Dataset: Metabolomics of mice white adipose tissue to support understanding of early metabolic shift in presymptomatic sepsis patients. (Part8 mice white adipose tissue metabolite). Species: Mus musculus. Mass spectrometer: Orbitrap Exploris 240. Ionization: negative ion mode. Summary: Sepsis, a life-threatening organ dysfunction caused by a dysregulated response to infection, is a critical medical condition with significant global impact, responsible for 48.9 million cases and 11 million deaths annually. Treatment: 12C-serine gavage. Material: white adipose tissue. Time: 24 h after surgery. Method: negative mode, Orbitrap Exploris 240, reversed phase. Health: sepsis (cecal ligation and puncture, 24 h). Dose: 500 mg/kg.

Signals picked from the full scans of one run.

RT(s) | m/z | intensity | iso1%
653 | 455.786 | 3.1e4 | -
653 | 173.876 | 2.7e4 | -
653 | 522.776 | 3.9e4 | -
653 | 357.922 | 3.7e4 | -
653 | 141.936 | 2.6e4 | -
654 | 319.890 | 3.5e4 | -
654 | 330.899 | 3.5e4 | -
654 | 539.825 | 3.0e4 | -
654 | 306.908 | 2.7e4 | -
654 | 209.929 | 2.6e4 | -
655 | 464.803 | 4.6e4 | -
655 | 778.711 | 3.6e4 | -
655 | 166.994 | 3.4e4 | -
655 | 355.849 | 3.3e4 | -
655 | 530.792 | 3.2e4 | -
655 | 320.834 | 3.1e4 | -
655 | 744.785 | 3.1e4 | -
655 | 641.777 | 2.8e4 | -
655 | 518.831 | 4.6e4 | -
655 | 477.778 | 3.8e4 | -
656 | 174.951 | 3.8e4 | -
656 | 398.887 | 3.6e4 | -
656 | 276.896 | 3.5e4 | -
656 | 131.944 | 3.2e4 | -
656 | 271.874 | 3.1e4 | -
656 | 422.153 | 2.9e4 | -
656 | 260.902 | 2.8e4 | -
657 | 219.951 | 1.0e5 | -
657 | 127.942 | 3.6e4 | -
657 | 318.872 | 3.5e4 | -
657 | 209.918 | 3.3e4 | -
658 | 601.363 | 4.6e4 | -
658 | 342.854 | 4.4e4 | -
658 | 390.873 | 4.2e4 | -
658 | 204.897 | 3.4e4 | -
658 | 154.974 | 3.2e4 | -
658 | 275.879 | 3.1e4 | -
658 | 214.926 | 3.0e4 | -
658 | 187.097 | 2.6e4 | -
659 | 426.829 | 4.1e4 | -
659 | 228.897 | 3.5e4 | -
659 | 606.788 | 3.1e4 | -
659 | 450.842 | 2.7e4 | -
659 | 451.808 | 2.6e4 | -
659 | 147.939 | 3.7e4 | -
659 | 89.941 | 3.3e4 | -
659 | 591.763 | 3.3e4 | -
659 | 305.910 | 3.0e4 | -
659 | 244.884 | 2.8e4 | -
660 | 766.695 | 3.7e4 | -
660 | 263.866 | 3.6e4 | -
660 | 314.848 | 3.6e4 | -
660 | 192.890 | 3.6e4 | -
660 | 159.008 | 3.0e4 | -
661 | 550.800 | 3.9e4 | -
661 | 343.893 | 3.5e4 | -
661 | 191.946 | 3.3e4 | -
661 | 790.695 | 3.1e4 | -
661 | 146.884 | 3.0e4 | -
661 | 367.877 | 2.8e4 | -
661 | 219.950 | 1.0e5 | -
661 | 320.834 | 3.9e4 | -
661 | 557.871 | 2.6e4 | -
663 | 271.228 | 4.4e4 | -
663 | 117.000 | 3.9e4 | -
663 | 669.749 | 3.7e4 | -
663 | 860.678 | 3.6e4 | -
663 | 124.891 | 3.3e4 | -
663 | 328.890 | 3.2e4 | -
663 | 264.889 | 3.0e4 | -
663 | 102.934 | 8.6e4 | -
663 | 141.868 | 3.4e4 | -
663 | 318.891 | 3.2e4 | -
663 | 666.766 | 2.7e4 | -
663 | 488.808 | 2.6e4 | -
664 | 305.870 | 3.9e4 | -
664 | 645.389 | 3.6e4 | -
664 | 778.710 | 3.4e4 | -
664 | 248.922 | 3.2e4 | -
665 | 136.984 | 5.0e4 | -
665 | 522.776 | 3.6e4 | -
665 | 594.838 | 3.1e4 | -
665 | 219.951 | 1.1e5 | -
665 | 174.926 | 3.7e4 | -
665 | 157.863 | 3.3e4 | -
665 | 204.974 | 3.2e4 | -
665 | 187.873 | 3.2e4 | -
666 | 238.858 | 3.7e4 | -
666 | 83.931 | 3.5e4 | -
666 | 292.883 | 3.4e4 | -
667 | 363.882 | 2.8e4 | -
667 | 187.842 | 2.7e4 | -
667 | 189.940 | 2.6e4 | -
667 | 530.792 | 3.6e4 | -
667 | 398.887 | 2.9e4 | -
667 | 347.841 | 2.7e4 | -
667 | 539.825 | 2.6e4 | -
668 | 209.919 | 4.4e4 | -
668 | 538.826 | 3.1e4 | -
668 | 402.851 | 2.6e4 | -
669 | 519.778 | 4.5e4 | -
669 | 214.926 | 3.7e4 | -
669 | 472.812 | 2.7e4 | -
670 | 357.922 | 3.9e4 | -
670 | 147.947 | 3.7e4 | -
670 | 507.876 | 3.6e4 | -
670 | 330.899 | 3.4e4 | -
670 | 170.833 | 3.2e4 | -
670 | 320.834 | 3.0e4 | -
670 | 154.974 | 3.0e4 | -
670 | 187.097 | 2.7e4 | -
671 | 617.767 | 3.7e4 | -
671 | 136.906 | 3.1e4 | -
672 | 294.954 | 5.5e4 | -
672 | 162.933 | 3.8e4 | -
672 | 525.772 | 3.1e4 | -
672 | 102.934 | 8.6e4 | -
672 | 175.962 | 4.8e4 | -
672 | 463.890 | 4.2e4 | -
672 | 417.849 | 4.0e4 | -
672 | 579.813 | 3.9e4 | -
672 | 582.881 | 3.9e4 | -
672 | 262.858 | 2.8e4 | -
673 | 365.884 | 3.9e4 | -
673 | 343.893 | 3.6e4 | -
673 | 477.778 | 3.1e4 | -
674 | 342.854 | 3.5e4 | -
674 | 284.878 | 3.3e4 | -
674 | 142.944 | 2.6e4 | -
674 | 756.739 | 2.6e4 | -
674 | 191.946 | 3.6e4 | -
674 | 306.908 | 3.3e4 | -
675 | 544.818 | 4.4e4 | -
675 | 266.896 | 3.9e4 | -
675 | 340.203 | 3.7e4 | -
675 | 535.807 | 3.6e4 | -
675 | 418.846 | 3.5e4 | -
675 | 173.876 | 3.2e4 | -
675 | 174.926 | 3.1e4 | -
675 | 208.977 | 2.8e4 | -
676 | 134.895 | 9.0e4 | -
676 | 241.914 | 4.7e4 | -
676 | 127.942 | 4.4e4 | -
676 | 312.837 | 4.0e4 | -
676 | 271.874 | 3.5e4 | -
676 | 678.797 | 3.3e4 | -
676 | 290.890 | 2.6e4 | -
676 | 200.859 | 7.9e4 | -
676 | 83.931 | 4.7e4 | -
676 | 384.874 | 3.8e4 | -
676 | 174.952 | 3.1e4 | -
676 | 158.893 | 3.0e4 | -
676 | 138.899 | 3.0e4 | -
676 | 147.939 | 2.7e4 | -
676 | 167.923 | 2.6e4 | -
677 | 306.925 | 3.4e4 | -
677 | 181.907 | 3.1e4 | -
677 | 89.941 | 2.9e4 | -
678 | 288.936 | 4.3e4 | -
678 | 450.842 | 3.1e4 | -
678 | 557.812 | 3.1e4 | -
678 | 263.866 | 4.4e4 | -
678 | 608.736 | 3.4e4 | -
678 | 348.839 | 3.3e4 | -
679 | 104.929 | 4.9e4 | -
679 | 124.891 | 4.7e4 | -
679 | 617.767 | 3.9e4 | -
679 | 641.778 | 3.3e4 | -
679 | 363.882 | 3.1e4 | -
679 | 321.889 | 3.1e4 | -
680 | 219.950 | 1.0e5 | -
680 | 172.894 | 4.9e4 | -
680 | 598.854 | 3.8e4 | -
680 | 594.839 | 3.5e4 | -
680 | 203.074 | 3.3e4 | -
680 | 275.880 | 3.0e4 | -
680 | 180.919 | 3.0e4 | -
680 | 292.883 | 2.9e4 | -
680 | 156.895 | 4.4e4 | -
680 | 216.870 | 4.1e4 | -
680 | 176.949 | 4.0e4 | -
680 | 616.767 | 3.7e4 | -
680 | 214.880 | 3.7e4 | -
680 | 285.853 | 3.4e4 | -
680 | 538.802 | 3.3e4 | -
680 | 147.935 | 3.3e4 | -
680 | 405.849 | 3.1e4 | -
680 | 530.792 | 2.6e4 | -
681 | 462.878 | 8.1e4 | -
681 | 130.984 | 4.1e4 | -
681 | 266.896 | 4.0e4 | -
681 | 324.908 | 3.8e4 | -
681 | 262.858 | 3.4e4 | -
681 | 522.776 | 3.2e4 | -
681 | 131.944 | 3.2e4 | -
681 | 170.833 | 3.1e4 | -
682 | 573.789 | 4.5e4 | -
682 | 452.923 | 3.6e4 | -
682 | 690.750 | 3.4e4 | -
682 | 321.872 | 2.9e4 | -
